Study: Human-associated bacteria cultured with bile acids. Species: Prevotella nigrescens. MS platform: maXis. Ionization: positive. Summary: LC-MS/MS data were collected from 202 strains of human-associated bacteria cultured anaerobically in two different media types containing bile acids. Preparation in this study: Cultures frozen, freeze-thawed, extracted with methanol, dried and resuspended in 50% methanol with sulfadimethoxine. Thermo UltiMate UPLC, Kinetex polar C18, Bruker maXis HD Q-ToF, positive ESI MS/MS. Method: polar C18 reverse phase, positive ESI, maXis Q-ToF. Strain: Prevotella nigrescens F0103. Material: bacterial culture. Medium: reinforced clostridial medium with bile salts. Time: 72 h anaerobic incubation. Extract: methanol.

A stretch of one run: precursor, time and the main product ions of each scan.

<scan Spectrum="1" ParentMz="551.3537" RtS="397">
<peak_list>
<ion moz="90.9760" rel="19"/>
<ion moz="193.0068" rel="10"/>
<ion moz="200.8663" rel="5"/>
<ion moz="200.9511" rel="7"/>
<ion moz="208.1000" rel="5"/>
<ion moz="260.9496" rel="4"/>
<ion moz="308.2072" rel="5"/>
<ion moz="312.8285" rel="5"/>
<ion moz="322.9063" rel="7"/>
<ion moz="345.2401" rel="7"/>
<ion moz="356.9519" rel="6"/>
<ion moz="427.2725" rel="4"/>
<ion moz="437.2654" rel="13"/>
<ion moz="438.2661" rel="7"/>
<ion moz="465.2595" rel="9"/>
<ion moz="466.2504" rel="4"/>
<ion moz="548.4884" rel="8"/>
<ion moz="551.3505" rel="100"/>
</peak_list>
</scan>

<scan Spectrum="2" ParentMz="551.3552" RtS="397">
<peak_list>
<ion moz="91.0536" rel="8"/>
<ion moz="128.9530" rel="8"/>
<ion moz="140.0703" rel="7"/>
<ion moz="157.0663" rel="14"/>
<ion moz="184.8887" rel="24"/>
<ion moz="204.0634" rel="9"/>
<ion moz="210.0541" rel="7"/>
<ion moz="211.0205" rel="9"/>
<ion moz="223.0992" rel="11"/>
<ion moz="227.1315" rel="13"/>
<ion moz="291.9067" rel="9"/>
<ion moz="321.1329" rel="9"/>
<ion moz="335.9224" rel="8"/>
<ion moz="348.1735" rel="6"/>
<ion moz="408.1992" rel="8"/>
<ion moz="416.2801" rel="6"/>
<ion moz="425.2130" rel="7"/>
<ion moz="437.2546" rel="10"/>
<ion moz="465.2377" rel="15"/>
<ion moz="507.0698" rel="10"/>
<ion moz="548.3757" rel="5"/>
<ion moz="551.3545" rel="100"/>
</peak_list>
</scan>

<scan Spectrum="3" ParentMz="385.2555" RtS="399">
<peak_list>
<ion moz="90.9769" rel="25"/>
<ion moz="123.1116" rel="20"/>
<ion moz="128.9543" rel="20"/>
<ion moz="139.0803" rel="18"/>
<ion moz="144.9915" rel="25"/>
<ion moz="145.9904" rel="24"/>
<ion moz="182.8987" rel="19"/>
<ion moz="184.8864" rel="24"/>
<ion moz="197.7936" rel="17"/>
<ion moz="203.1074" rel="19"/>
<ion moz="268.8884" rel="17"/>
<ion moz="311.1272" rel="30"/>
<ion moz="315.1868" rel="46"/>
<ion moz="318.9924" rel="19"/>
<ion moz="329.7363" rel="17"/>
<ion moz="344.2209" rel="22"/>
<ion moz="368.1850" rel="20"/>
<ion moz="385.2561" rel="100"/>
</peak_list>
</scan>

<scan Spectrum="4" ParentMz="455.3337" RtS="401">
<peak_list>
<ion moz="80.9479" rel="7"/>
<ion moz="81.0334" rel="14"/>
<ion moz="117.0763" rel="11"/>
<ion moz="118.9704" rel="8"/>
<ion moz="123.0797" rel="10"/>
<ion moz="128.9569" rel="11"/>
<ion moz="184.8913" rel="53"/>
<ion moz="185.8884" rel="7"/>
<ion moz="225.8802" rel="5"/>
<ion moz="228.2040" rel="8"/>
<ion moz="303.8530" rel="9"/>
<ion moz="322.9825" rel="7"/>
<ion moz="398.1597" rel="10"/>
<ion moz="415.2822" rel="5"/>
<ion moz="437.2224" rel="10"/>
<ion moz="455.3341" rel="100"/>
</peak_list>
</scan>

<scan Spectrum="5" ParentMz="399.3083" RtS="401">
<peak_list>
<ion moz="135.1165" rel="8"/>
<ion moz="147.1150" rel="6"/>
<ion moz="183.0917" rel="10"/>
<ion moz="184.0756" rel="6"/>
<ion moz="184.9003" rel="7"/>
<ion moz="189.0167" rel="6"/>
<ion moz="200.9519" rel="4"/>
<ion moz="239.1761" rel="6"/>
<ion moz="259.9365" rel="5"/>
<ion moz="302.1222" rel="7"/>
<ion moz="311.0403" rel="4"/>
<ion moz="358.1439" rel="8"/>
<ion moz="379.3018" rel="6"/>
<ion moz="380.2945" rel="7"/>
<ion moz="383.1832" rel="4"/>
<ion moz="399.3076" rel="100"/>
</peak_list>
</scan>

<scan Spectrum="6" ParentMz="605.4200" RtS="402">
<peak_list>
<ion moz="90.9755" rel="4"/>
<ion moz="128.9561" rel="13"/>
<ion moz="158.9673" rel="13"/>
<ion moz="173.1315" rel="7"/>
<ion moz="200.9533" rel="100"/>
<ion moz="226.9523" rel="8"/>
<ion moz="264.9296" rel="6"/>
<ion moz="265.9295" rel="7"/>
<ion moz="288.8290" rel="9"/>
<ion moz="320.1574" rel="8"/>
<ion moz="341.2885" rel="8"/>
<ion moz="378.9041" rel="8"/>
<ion moz="398.8332" rel="9"/>
<ion moz="462.9637" rel="7"/>
<ion moz="500.1664" rel="6"/>
<ion moz="537.2550" rel="6"/>
<ion moz="540.1249" rel="9"/>
<ion moz="589.3544" rel="14"/>
<ion moz="605.4249" rel="83"/>
</peak_list>
</scan>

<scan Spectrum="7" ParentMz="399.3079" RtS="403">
<peak_list>
<ion moz="128.9613" rel="18"/>
<ion moz="137.0547" rel="5"/>
<ion moz="172.9926" rel="4"/>
<ion moz="193.0850" rel="9"/>
<ion moz="217.0453" rel="5"/>
<ion moz="256.0221" rel="6"/>
<ion moz="260.1225" rel="4"/>
<ion moz="330.1652" rel="6"/>
<ion moz="339.1493" rel="7"/>
<ion moz="343.2347" rel="6"/>
<ion moz="382.3044" rel="5"/>
<ion moz="382.3913" rel="3"/>
<ion moz="397.0777" rel="4"/>
<ion moz="397.1209" rel="4"/>
<ion moz="397.1896" rel="6"/>
<ion moz="397.2975" rel="6"/>
<ion moz="399.3064" rel="100"/>
</peak_list>
</scan>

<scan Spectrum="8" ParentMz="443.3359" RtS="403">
<peak_list>
<ion moz="90.9818" rel="9"/>
<ion moz="128.9544" rel="21"/>
<ion moz="135.1165" rel="7"/>
<ion moz="137.1738" rel="4"/>
<ion moz="182.8941" rel="10"/>
<ion moz="184.8891" rel="5"/>
<ion moz="242.8469" rel="5"/>
<ion moz="265.1077" rel="8"/>
<ion moz="376.9218" rel="7"/>
<ion moz="441.2141" rel="9"/>
<ion moz="443.3357" rel="100"/>
</peak_list>
</scan>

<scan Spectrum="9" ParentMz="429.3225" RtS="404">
<peak_list>
<ion moz="90.9767" rel="100"/>
<ion moz="124.0863" rel="9"/>
<ion moz="139.0373" rel="7"/>
<ion moz="158.9633" rel="64"/>
<ion moz="182.8917" rel="6"/>
<ion moz="223.1271" rel="9"/>
<ion moz="226.9552" rel="31"/>
<ion moz="227.9465" rel="5"/>
<ion moz="228.1985" rel="8"/>
<ion moz="299.1927" rel="9"/>
<ion moz="312.8442" rel="5"/>
<ion moz="319.1821" rel="9"/>
<ion moz="371.2236" rel="5"/>
<ion moz="389.2412" rel="7"/>
<ion moz="426.4842" rel="8"/>
<ion moz="427.0761" rel="5"/>
<ion moz="429.3215" rel="72"/>
</peak_list>
</scan>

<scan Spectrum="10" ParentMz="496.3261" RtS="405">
<peak_list>
<ion moz="83.0631" rel="8"/>
<ion moz="90.9766" rel="50"/>
<ion moz="107.9678" rel="6"/>
<ion moz="158.9670" rel="64"/>
<ion moz="164.0815" rel="11"/>
<ion moz="183.0580" rel="9"/>
<ion moz="193.0814" rel="9"/>
<ion moz="195.1409" rel="10"/>
<ion moz="221.1549" rel="9"/>
<ion moz="226.9529" rel="100"/>
<ion moz="227.9531" rel="17"/>
<ion moz="240.2665" rel="8"/>
<ion moz="291.9045" rel="9"/>
<ion moz="293.0042" rel="10"/>
<ion moz="294.8639" rel="8"/>
<ion moz="301.2132" rel="8"/>
<ion moz="307.1460" rel="10"/>
<ion moz="344.7986" rel="8"/>
<ion moz="346.7906" rel="10"/>
<ion moz="357.7693" rel="6"/>
<ion moz="427.1986" rel="7"/>
<ion moz="453.2537" rel="20"/>
<ion moz="454.1422" rel="8"/>
<ion moz="458.3579" rel="5"/>
<ion moz="459.3096" rel="10"/>
<ion moz="464.3370" rel="8"/>
<ion moz="496.3288" rel="31"/>
</peak_list>
</scan>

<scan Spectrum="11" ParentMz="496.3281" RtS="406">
<peak_list>
<ion moz="83.0612" rel="9"/>
<ion moz="90.9771" rel="68"/>
<ion moz="132.9841" rel="7"/>
<ion moz="148.9260" rel="8"/>
<ion moz="158.9637" rel="100"/>
<ion moz="159.9672" rel="13"/>
<ion moz="161.1001" rel="10"/>
<ion moz="226.8811" rel="20"/>
<ion moz="226.9175" rel="7"/>
<ion moz="226.9534" rel="81"/>
<ion moz="243.8477" rel="6"/>
<ion moz="244.8587" rel="4"/>
<ion moz="263.0909" rel="6"/>
<ion moz="281.1050" rel="6"/>
<ion moz="294.1364" rel="9"/>
<ion moz="299.1927" rel="7"/>
<ion moz="328.9998" rel="6"/>
<ion moz="346.8008" rel="7"/>
<ion moz="354.6736" rel="4"/>
<ion moz="357.2326" rel="7"/>
<ion moz="459.3517" rel="12"/>
<ion moz="481.2636" rel="4"/>
<ion moz="488.3185" rel="4"/>
<ion moz="493.3054" rel="5"/>
<ion moz="494.3645" rel="4"/>
<ion moz="494.4367" rel="9"/>
<ion moz="496.3265" rel="39"/>
</peak_list>
</scan>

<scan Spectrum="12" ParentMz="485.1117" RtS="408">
<peak_list>
<ion moz="80.9476" rel="14"/>
<ion moz="90.9757" rel="10"/>
<ion moz="111.0449" rel="10"/>
<ion moz="123.0795" rel="14"/>
<ion moz="128.9501" rel="16"/>
<ion moz="169.0352" rel="9"/>
<ion moz="222.9826" rel="14"/>
<ion moz="228.0614" rel="12"/>
<ion moz="228.2342" rel="17"/>
<ion moz="283.2570" rel="13"/>
<ion moz="284.2608" rel="11"/>
<ion moz="308.9953" rel="10"/>
<ion moz="311.1612" rel="15"/>
<ion moz="343.2180" rel="10"/>
<ion moz="419.2224" rel="13"/>
<ion moz="421.3026" rel="8"/>
<ion moz="436.2126" rel="6"/>
<ion moz="437.2581" rel="19"/>
<ion moz="439.2775" rel="9"/>
<ion moz="442.2983" rel="8"/>
<ion moz="456.1436" rel="14"/>
<ion moz="471.3461" rel="15"/>
<ion moz="483.4728" rel="10"/>
<ion moz="485.1154" rel="100"/>
</peak_list>
</scan>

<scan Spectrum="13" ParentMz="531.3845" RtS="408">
<peak_list>
<ion moz="90.9774" rel="14"/>
<ion moz="122.9815" rel="5"/>
<ion moz="149.0556" rel="5"/>
<ion moz="158.9665" rel="5"/>
<ion moz="192.0081" rel="5"/>
<ion moz="198.9543" rel="5"/>
<ion moz="200.9518" rel="7"/>
<ion moz="224.8881" rel="4"/>
<ion moz="226.9468" rel="13"/>
<ion moz="261.0435" rel="5"/>
<ion moz="271.1106" rel="7"/>
<ion moz="283.2616" rel="15"/>
<ion moz="283.7253" rel="3"/>
<ion moz="284.2632" rel="3"/>
<ion moz="288.0308" rel="5"/>
<ion moz="309.1990" rel="6"/>
<ion moz="312.3202" rel="4"/>
<ion moz="346.7985" rel="5"/>
<ion moz="350.1833" rel="3"/>
<ion moz="352.8362" rel="8"/>
<ion moz="364.1078" rel="4"/>
<ion moz="399.1727" rel="4"/>
<ion moz="428.0518" rel="4"/>
<ion moz="498.1807" rel="5"/>
<ion moz="501.4033" rel="4"/>
<ion moz="513.3938" rel="3"/>
<ion moz="529.3812" rel="4"/>
<ion moz="531.3876" rel="100"/>
</peak_list>
</scan>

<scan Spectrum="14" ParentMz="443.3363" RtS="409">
<peak_list>
<ion moz="83.0597" rel="6"/>
<ion moz="101.0955" rel="8"/>
<ion moz="128.9547" rel="6"/>
<ion moz="159.1171" rel="7"/>
<ion moz="165.0477" rel="6"/>
<ion moz="175.0060" rel="8"/>
<ion moz="188.0345" rel="7"/>
<ion moz="261.1313" rel="8"/>
<ion moz="267.0897" rel="9"/>
<ion moz="306.2579" rel="5"/>
<ion moz="327.2847" rel="5"/>
<ion moz="341.0203" rel="6"/>
<ion moz="377.2470" rel="5"/>
<ion moz="389.3523" rel="6"/>
<ion moz="426.3680" rel="8"/>
<ion moz="443.3347" rel="100"/>
</peak_list>
</scan>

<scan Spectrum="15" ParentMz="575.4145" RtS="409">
<peak_list>
<ion moz="174.9501" rel="3"/>
<ion moz="191.1094" rel="5"/>
<ion moz="200.9485" rel="5"/>
<ion moz="209.1183" rel="7"/>
<ion moz="237.0571" rel="8"/>
<ion moz="264.9267" rel="7"/>
<ion moz="294.2448" rel="5"/>
<ion moz="303.8618" rel="5"/>
<ion moz="337.0616" rel="7"/>
<ion moz="338.1659" rel="6"/>
<ion moz="346.7832" rel="3"/>
<ion moz="403.2893" rel="5"/>
<ion moz="437.1916" rel="7"/>
<ion moz="467.2987" rel="7"/>
<ion moz="469.4083" rel="8"/>
<ion moz="533.3053" rel="6"/>
<ion moz="544.3393" rel="6"/>
<ion moz="573.0762" rel="5"/>
<ion moz="573.4244" rel="7"/>
<ion moz="573.4622" rel="8"/>
<ion moz="575.4147" rel="100"/>
</peak_list>
</scan>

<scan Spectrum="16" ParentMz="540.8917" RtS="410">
<peak_list>
<ion moz="102.1007" rel="6"/>
<ion moz="132.9648" rel="7"/>
<ion moz="166.0602" rel="7"/>
<ion moz="184.8874" rel="11"/>
<ion moz="200.9511" rel="100"/>
<ion moz="204.0681" rel="4"/>
<ion moz="205.0466" rel="5"/>
<ion moz="224.8799" rel="6"/>
<ion moz="226.9507" rel="8"/>
<ion moz="227.8839" rel="6"/>
<ion moz="238.9520" rel="5"/>
<ion moz="245.0848" rel="5"/>
<ion moz="247.0591" rel="5"/>
<ion moz="252.8709" rel="5"/>
<ion moz="256.2669" rel="12"/>
<ion moz="257.2708" rel="4"/>
<ion moz="264.2558" rel="4"/>
<ion moz="282.2766" rel="5"/>
<ion moz="284.2968" rel="7"/>
<ion moz="284.9267" rel="5"/>
<ion moz="294.8633" rel="12"/>
<ion moz="310.8586" rel="7"/>
<ion moz="311.2993" rel="18"/>
<ion moz="361.0302" rel="4"/>
<ion moz="466.2338" rel="6"/>
<ion moz="485.1111" rel="5"/>
<ion moz="525.2203" rel="4"/>
<ion moz="538.5510" rel="4"/>
</peak_list>
</scan>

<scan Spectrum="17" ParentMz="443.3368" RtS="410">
<peak_list>
<ion moz="95.0834" rel="4"/>
<ion moz="107.9670" rel="5"/>
<ion moz="128.9510" rel="9"/>
<ion moz="157.1063" rel="6"/>
<ion moz="184.8896" rel="19"/>
<ion moz="216.1024" rel="4"/>
<ion moz="240.8506" rel="7"/>
<ion moz="245.0679" rel="8"/>
<ion moz="282.0523" rel="7"/>
<ion moz="284.8441" rel="7"/>
<ion moz="307.1853" rel="6"/>
<ion moz="309.1723" rel="3"/>
<ion moz="361.0259" rel="5"/>
<ion moz="373.1558" rel="4"/>
<ion moz="374.2687" rel="8"/>
<ion moz="376.3232" rel="6"/>
<ion moz="402.9784" rel="3"/>
<ion moz="441.2703" rel="5"/>
<ion moz="443.3346" rel="100"/>
</peak_list>
</scan>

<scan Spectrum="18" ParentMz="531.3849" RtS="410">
<peak_list>
<ion moz="90.9761" rel="13"/>
<ion moz="158.9659" rel="18"/>
<ion moz="169.0232" rel="6"/>
<ion moz="177.0909" rel="6"/>
<ion moz="190.9255" rel="7"/>
<ion moz="197.0788" rel="5"/>
<ion moz="197.9618" rel="8"/>
<ion moz="199.0456" rel="6"/>
<ion moz="200.9510" rel="32"/>
<ion moz="201.9595" rel="5"/>
<ion moz="216.9227" rel="5"/>
<ion moz="226.9496" rel="6"/>
<ion moz="227.9059" rel="5"/>
<ion moz="228.2411" rel="6"/>
<ion moz="237.1114" rel="6"/>
<ion moz="283.2638" rel="14"/>
<ion moz="284.2614" rel="14"/>
<ion moz="364.0956" rel="5"/>
<ion moz="431.1522" rel="6"/>
<ion moz="438.2077" rel="7"/>
<ion moz="491.3114" rel="6"/>
<ion moz="494.2882" rel="5"/>
<ion moz="500.2433" rel="8"/>
<ion moz="524.8578" rel="7"/>
<ion moz="529.2917" rel="5"/>
<ion moz="529.3666" rel="6"/>
<ion moz="529.4016" rel="5"/>
<ion moz="531.3812" rel="100"/>
</peak_list>
</scan>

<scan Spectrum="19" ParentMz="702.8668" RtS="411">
<peak_list>
<ion moz="90.9769" rel="11"/>
<ion moz="158.9660" rel="27"/>
<ion moz="159.9743" rel="6"/>
<ion moz="200.9526" rel="6"/>
<ion moz="226.9542" rel="100"/>
<ion moz="235.1987" rel="9"/>
<ion moz="252.8806" rel="9"/>
<ion moz="252.9696" rel="8"/>
<ion moz="294.8596" rel="12"/>
<ion moz="296.8945" rel="7"/>
<ion moz="307.0045" rel="7"/>
<ion moz="362.8738" rel="10"/>
<ion moz="364.9240" rel="5"/>
<ion moz="383.2106" rel="6"/>
<ion moz="430.8408" rel="12"/>
<ion moz="430.9062" rel="8"/>
<ion moz="432.8381" rel="6"/>
<ion moz="437.2708" rel="6"/>
<ion moz="439.0320" rel="6"/>
<ion moz="486.1087" rel="6"/>
<ion moz="499.1609" rel="8"/>
<ion moz="505.2610" rel="6"/>
<ion moz="505.3229" rel="6"/>
<ion moz="547.3121" rel="7"/>
<ion moz="561.3669" rel="7"/>
<ion moz="564.9657" rel="9"/>
<ion moz="598.8485" rel="6"/>
<ion moz="701.3629" rel="5"/>
</peak_list>
</scan>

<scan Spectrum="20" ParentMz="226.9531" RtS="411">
<peak_list>
<ion moz="90.9771" rel="100"/>
<ion moz="95.0871" rel="13"/>
<ion moz="123.0772" rel="13"/>
<ion moz="125.0711" rel="9"/>
<ion moz="148.0880" rel="8"/>
<ion moz="153.0654" rel="7"/>
<ion moz="158.9646" rel="35"/>
<ion moz="168.0669" rel="5"/>
<ion moz="172.0789" rel="8"/>
<ion moz="186.1159" rel="9"/>
<ion moz="225.1160" rel="11"/>
</peak_list>
</scan>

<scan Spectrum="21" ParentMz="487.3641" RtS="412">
<peak_list>
<ion moz="80.9442" rel="10"/>
<ion moz="90.9730" rel="15"/>
<ion moz="128.9506" rel="8"/>
<ion moz="157.0298" rel="8"/>
<ion moz="157.0860" rel="7"/>
<ion moz="158.9622" rel="8"/>
<ion moz="161.0960" rel="8"/>
<ion moz="172.9775" rel="7"/>
<ion moz="212.0426" rel="10"/>
<ion moz="217.1227" rel="5"/>
<ion moz="226.9508" rel="13"/>
<ion moz="228.2237" rel="12"/>
<ion moz="229.2293" rel="8"/>
<ion moz="283.2601" rel="7"/>
<ion moz="305.1446" rel="7"/>
<ion moz="321.9565" rel="6"/>
<ion moz="361.2332" rel="6"/>
<ion moz="386.0648" rel="5"/>
<ion moz="416.9646" rel="8"/>
<ion moz="423.0642" rel="5"/>
<ion moz="425.2052" rel="6"/>
<ion moz="429.1168" rel="7"/>
<ion moz="429.3036" rel="5"/>
<ion moz="441.2242" rel="6"/>
<ion moz="444.2974" rel="5"/>
<ion moz="485.1044" rel="10"/>
<ion moz="487.3589" rel="100"/>
</peak_list>
</scan>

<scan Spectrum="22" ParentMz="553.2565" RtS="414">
<peak_list>
<ion moz="80.9478" rel="4"/>
<ion moz="90.9747" rel="1"/>
<ion moz="91.9775" rel="1"/>
<ion moz="97.0944" rel="2"/>
<ion moz="120.9849" rel="1"/>
<ion moz="128.9547" rel="1"/>
<ion moz="158.9627" rel="5"/>
<ion moz="184.8884" rel="2"/>
<ion moz="243.0940" rel="2"/>
<ion moz="283.2704" rel="1"/>
<ion moz="285.1088" rel="2"/>
<ion moz="285.2724" rel="1"/>
<ion moz="311.2979" rel="2"/>
<ion moz="325.2162" rel="1"/>
<ion moz="357.2421" rel="2"/>
<ion moz="365.2088" rel="1"/>
<ion moz="419.1866" rel="9"/>
<ion moz="420.1798" rel="1"/>
<ion moz="435.2907" rel="2"/>
<ion moz="437.1852" rel="1"/>
<ion moz="437.2272" rel="1"/>
<ion moz="509.4594" rel="2"/>
<ion moz="516.7849" rel="2"/>
<ion moz="521.2972" rel="2"/>
<ion moz="550.5505" rel="3"/>
<ion moz="550.6271" rel="24"/>
<ion moz="551.6315" rel="15"/>
<ion moz="553.2543" rel="100"/>
</peak_list>
</scan>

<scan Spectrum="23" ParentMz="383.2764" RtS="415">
<peak_list>
<ion moz="107.0892" rel="13"/>
<ion moz="160.0388" rel="9"/>
<ion moz="165.0880" rel="9"/>
<ion moz="193.0847" rel="9"/>
<ion moz="216.9253" rel="6"/>
<ion moz="224.8827" rel="5"/>
<ion moz="241.1081" rel="7"/>
<ion moz="251.0473" rel="7"/>
<ion moz="321.0042" rel="6"/>
<ion moz="348.3025" rel="8"/>
<ion moz="366.3233" rel="8"/>
<ion moz="368.1732" rel="9"/>
<ion moz="381.3344" rel="9"/>
<ion moz="383.2790" rel="100"/>
</peak_list>
</scan>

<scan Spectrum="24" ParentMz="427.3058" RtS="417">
<peak_list>
<ion moz="90.9763" rel="100"/>
<ion moz="158.9638" rel="59"/>
<ion moz="159.9646" rel="6"/>
<ion moz="167.1017" rel="11"/>
<ion moz="169.1234" rel="5"/>
<ion moz="171.0026" rel="6"/>
<ion moz="185.8918" rel="7"/>
<ion moz="215.0920" rel="4"/>
<ion moz="226.9518" rel="36"/>
<ion moz="242.8438" rel="7"/>
<ion moz="301.1404" rel="6"/>
<ion moz="315.1241" rel="24"/>
<ion moz="356.9974" rel="6"/>
<ion moz="357.1409" rel="8"/>
<ion moz="361.1064" rel="5"/>
<ion moz="376.1306" rel="6"/>
<ion moz="383.2193" rel="4"/>
<ion moz="424.4937" rel="4"/>
<ion moz="425.1737" rel="6"/>
<ion moz="425.2884" rel="23"/>
</peak_list>
</scan>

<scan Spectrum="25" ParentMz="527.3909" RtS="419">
<peak_list>
<ion moz="83.0606" rel="8"/>
<ion moz="90.9771" rel="18"/>
<ion moz="120.9859" rel="10"/>
<ion moz="137.9677" rel="8"/>
<ion moz="184.8896" rel="45"/>
<ion moz="185.8823" rel="9"/>
<ion moz="200.9555" rel="21"/>
<ion moz="202.8903" rel="8"/>
<ion moz="226.9455" rel="15"/>
<ion moz="252.8753" rel="13"/>
<ion moz="253.1337" rel="10"/>
<ion moz="253.8797" rel="23"/>
<ion moz="254.9451" rel="11"/>
<ion moz="279.1488" rel="8"/>
<ion moz="283.2586" rel="7"/>
<ion moz="284.2715" rel="15"/>
<ion moz="304.9743" rel="11"/>
<ion moz="313.3117" rel="10"/>
<ion moz="314.1194" rel="11"/>
<ion moz="320.8639" rel="17"/>
<ion moz="346.7816" rel="14"/>
<ion moz="409.1924" rel="9"/>
<ion moz="484.3233" rel="8"/>
<ion moz="505.2575" rel="8"/>
<ion moz="524.5461" rel="10"/>
<ion moz="525.2896" rel="17"/>
<ion moz="525.4250" rel="8"/>
<ion moz="527.3870" rel="100"/>
</peak_list>
</scan>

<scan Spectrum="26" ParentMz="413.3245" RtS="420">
<peak_list>
<ion moz="119.0849" rel="5"/>
<ion moz="127.0184" rel="9"/>
<ion moz="130.9686" rel="5"/>
<ion moz="193.0820" rel="6"/>
<ion moz="203.1107" rel="6"/>
<ion moz="204.0660" rel="5"/>
<ion moz="218.9191" rel="4"/>
<ion moz="226.9464" rel="6"/>
<ion moz="329.1697" rel="6"/>
<ion moz="343.1354" rel="5"/>
<ion moz="351.2220" rel="5"/>
<ion moz="393.3068" rel="6"/>
<ion moz="399.3329" rel="4"/>
<ion moz="411.1850" rel="6"/>
<ion moz="411.2629" rel="14"/>
<ion moz="413.3246" rel="100"/>
</peak_list>
</scan>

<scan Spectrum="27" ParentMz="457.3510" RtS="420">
<peak_list>
<ion moz="81.0704" rel="5"/>
<ion moz="120.0042" rel="5"/>
<ion moz="120.9892" rel="4"/>
<ion moz="143.9871" rel="4"/>
<ion moz="165.0609" rel="3"/>
<ion moz="167.0324" rel="5"/>
<ion moz="184.8887" rel="17"/>
<ion moz="190.9772" rel="6"/>
<ion moz="250.9740" rel="2"/>
<ion moz="252.8742" rel="9"/>
<ion moz="308.1585" rel="2"/>
<ion moz="329.1391" rel="3"/>
<ion moz="367.2110" rel="2"/>
<ion moz="371.1557" rel="5"/>
<ion moz="419.0147" rel="3"/>
<ion moz="436.2248" rel="3"/>
<ion moz="437.2202" rel="8"/>
<ion moz="455.1895" rel="3"/>
<ion moz="455.2289" rel="5"/>
<ion moz="455.3049" rel="4"/>
<ion moz="457.3470" rel="100"/>
</peak_list>
</scan>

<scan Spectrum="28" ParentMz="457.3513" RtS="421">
<peak_list>
<ion moz="90.9771" rel="7"/>
<ion moz="120.0040" rel="8"/>
<ion moz="181.1221" rel="5"/>
<ion moz="184.8925" rel="21"/>
<ion moz="213.0516" rel="8"/>
<ion moz="232.9213" rel="5"/>
<ion moz="253.0269" rel="4"/>
<ion moz="253.1146" rel="5"/>
<ion moz="253.2170" rel="3"/>
<ion moz="265.1777" rel="4"/>
<ion moz="304.8620" rel="5"/>
<ion moz="318.2152" rel="4"/>
<ion moz="321.1970" rel="7"/>
<ion moz="335.0404" rel="5"/>
<ion moz="337.2713" rel="4"/>
<ion moz="372.0250" rel="5"/>
<ion moz="372.9702" rel="6"/>
<ion moz="379.2466" rel="4"/>
<ion moz="403.3243" rel="7"/>
<ion moz="409.2657" rel="5"/>
<ion moz="437.2502" rel="3"/>
<ion moz="453.1255" rel="5"/>
<ion moz="454.3240" rel="6"/>
<ion moz="455.2737" rel="3"/>
<ion moz="455.2995" rel="5"/>
<ion moz="455.3378" rel="10"/>
<ion moz="457.3504" rel="100"/>
</peak_list>
</scan>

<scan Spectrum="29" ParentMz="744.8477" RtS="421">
<peak_list>
<ion moz="128.9571" rel="3"/>
<ion moz="132.9887" rel="4"/>
<ion moz="158.9643" rel="6"/>
<ion moz="200.9515" rel="100"/>
<ion moz="201.9505" rel="3"/>
<ion moz="226.9513" rel="18"/>
<ion moz="244.9679" rel="3"/>
<ion moz="264.9265" rel="3"/>
<ion moz="294.9353" rel="7"/>
<ion moz="296.9969" rel="4"/>
<ion moz="336.9282" rel="47"/>
<ion moz="337.8574" rel="4"/>
<ion moz="371.1590" rel="3"/>
<ion moz="378.9215" rel="4"/>
<ion moz="394.8864" rel="4"/>
<ion moz="404.9131" rel="7"/>
<ion moz="413.1592" rel="6"/>
<ion moz="429.2047" rel="3"/>
<ion moz="434.8861" rel="4"/>
<ion moz="467.3440" rel="5"/>
<ion moz="476.9792" rel="4"/>
<ion moz="503.3171" rel="5"/>
<ion moz="518.1776" rel="4"/>
<ion moz="646.4784" rel="3"/>
<ion moz="650.7980" rel="4"/>
<ion moz="667.8109" rel="4"/>
<ion moz="741.4876" rel="3"/>
<ion moz="743.1684" rel="6"/>
</peak_list>
</scan>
